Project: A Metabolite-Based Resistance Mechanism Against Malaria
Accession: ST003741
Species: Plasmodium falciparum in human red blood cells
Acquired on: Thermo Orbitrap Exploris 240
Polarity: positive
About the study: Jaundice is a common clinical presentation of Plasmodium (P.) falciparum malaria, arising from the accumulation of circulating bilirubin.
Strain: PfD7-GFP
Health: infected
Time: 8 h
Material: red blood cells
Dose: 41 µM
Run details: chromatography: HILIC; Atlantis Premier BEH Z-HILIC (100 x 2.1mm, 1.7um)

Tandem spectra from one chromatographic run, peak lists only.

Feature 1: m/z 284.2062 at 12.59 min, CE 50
74.4727:86 168.4242:85 180.4242:88 217.4859:82 258.3805:100

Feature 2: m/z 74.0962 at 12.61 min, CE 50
46.0650:10 74.0963:100

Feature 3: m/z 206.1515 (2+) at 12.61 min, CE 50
52.6976:30 58.0652:47 70.0653:29 84.0807:55 95.1834:25 100.6495:34 171.4429:26 173.7783:28 183.1821:25 206.1527:100

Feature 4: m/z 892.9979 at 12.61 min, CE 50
109.4049:18 110.0715:100 129.1024:31 265.3753:16

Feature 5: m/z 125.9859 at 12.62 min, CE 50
60.5473:48 63.1121:43 68.8067:50 108.0446:100 112.4837:50

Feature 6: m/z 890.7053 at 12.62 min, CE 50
607.3446:65 767.4493:100 838.0964:61 866.5386:96

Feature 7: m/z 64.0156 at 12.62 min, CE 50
44.8994:84 45.2795:80 55.6660:100

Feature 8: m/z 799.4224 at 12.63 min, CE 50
798.8715:100 2031.4102:49 3978.6692:59

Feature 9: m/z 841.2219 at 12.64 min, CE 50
656.3585:100 788.9595:79

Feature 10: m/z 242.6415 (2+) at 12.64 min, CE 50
58.0653:74 84.0807:81 163.9911:58 218.2826:53 240.1714:100

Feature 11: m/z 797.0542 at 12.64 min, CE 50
406.8672:72 409.5806:60 427.2032:66 509.0351:71 518.1729:68 553.2919:75 562.8618:80 564.0130:83 573.7393:100 605.4640:77 666.4811:73 701.9602:70 722.5435:94 766.1141:73

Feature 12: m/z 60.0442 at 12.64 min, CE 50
42.0338:2 43.0178:35 60.0443:100

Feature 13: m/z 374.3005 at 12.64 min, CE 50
56.4967:96 129.9324:91 135.4092:100 187.9076:100

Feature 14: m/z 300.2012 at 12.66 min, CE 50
54.5871:85 57.2492:99 60.1504:76 66.4494:100 72.3747:85 81.5016:84 179.8591:82 195.9970:73

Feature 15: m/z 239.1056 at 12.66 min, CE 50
62.7927:29 63.9185:27 73.3042:29 89.0599:100 239.1054:80

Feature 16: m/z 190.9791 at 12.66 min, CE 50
43.4163:87 44.2706:89 44.3999:89 46.3110:90 55.4053:77 56.9582:79 61.8311:84 68.8628:77 76.4033:75 105.9632:100

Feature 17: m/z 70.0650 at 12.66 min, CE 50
48.2121:15 70.0650:100

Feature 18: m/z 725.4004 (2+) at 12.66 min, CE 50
235.8970:99 388.7655:86 445.3972:100 467.6268:97 563.9078:100 598.8895:86

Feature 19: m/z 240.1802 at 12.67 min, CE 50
59.9063:85 69.1233:94 78.3241:97 106.4819:87 110.2187:100 138.0696:90 149.5098:91 182.9496:89

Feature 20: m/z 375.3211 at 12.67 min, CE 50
62.8715:82 65.9179:97 75.3111:90 115.5523:88 136.5789:100 145.1499:90 153.5505:87 156.0654:89 171.6203:93

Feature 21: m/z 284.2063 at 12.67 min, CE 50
56.3234:88 75.9316:88 87.0527:94 104.1764:87 130.0382:100 183.5362:84

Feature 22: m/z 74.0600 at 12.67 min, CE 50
46.0650:100 74.0599:5

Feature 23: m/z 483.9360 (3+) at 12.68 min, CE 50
200.6913:93 315.8129:81 638.5956:100 708.9622:99 1008.8992:93 1024.7063:95 1230.3579:87 1424.2679:91

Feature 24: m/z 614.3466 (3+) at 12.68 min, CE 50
166.6235:82 170.3564:100 347.5531:81 368.7807:93 560.7574:97

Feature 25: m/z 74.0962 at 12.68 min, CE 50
46.0651:11 74.0964:100

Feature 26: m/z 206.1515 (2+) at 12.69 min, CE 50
54.0733:22 58.0652:41 68.6978:26 78.7031:25 83.6424:29 84.0811:34 84.2354:27 103.1959:28 115.4763:23 152.6568:24 167.6185:31 206.1518:100 209.3899:26 258.2470:25

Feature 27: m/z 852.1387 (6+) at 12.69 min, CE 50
957.4490:68 1596.6281:61 3878.1758:100

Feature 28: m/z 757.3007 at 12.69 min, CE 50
421.2133:81 447.6333:89 453.2612:91 454.5084:84 510.9777:100 537.2446:87 555.8576:82 572.9811:94 595.1260:76 659.7659:89

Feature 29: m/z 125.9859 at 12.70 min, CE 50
45.0565:29 60.0624:26 84.9590:31 108.0445:100

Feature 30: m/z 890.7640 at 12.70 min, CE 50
436.2344:66 654.3586:100

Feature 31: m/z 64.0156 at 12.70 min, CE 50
52.6851:100

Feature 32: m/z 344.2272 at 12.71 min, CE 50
50.3993:100

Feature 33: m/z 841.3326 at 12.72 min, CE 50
437.4933:96 586.3165:94 773.4315:100

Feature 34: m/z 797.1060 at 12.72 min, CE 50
620.8553:100 726.9633:88

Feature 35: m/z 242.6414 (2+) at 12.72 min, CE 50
51.7280:79 55.5971:100 83.9751:87 86.4107:91 86.6917:87 107.1349:87 127.8247:95 171.5348:81 431.9859:90

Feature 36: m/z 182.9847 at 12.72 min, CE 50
48.0689:100 52.1359:88 54.1517:99 59.5643:85 123.0673:89

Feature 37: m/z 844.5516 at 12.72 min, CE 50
107.0088:23 110.0716:100 129.1024:39

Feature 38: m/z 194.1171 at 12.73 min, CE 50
58.0652:27 107.0492:27 135.0440:100 194.1167:56

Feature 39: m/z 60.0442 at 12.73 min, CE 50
42.0337:2 43.0178:40 44.9170:1 56.9679:1 60.0443:100

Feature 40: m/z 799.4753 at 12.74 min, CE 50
84.0804:83 86.0963:43 106.9786:35 110.0715:100 119.0221:33 120.0802:45 125.1365:34 129.1019:52
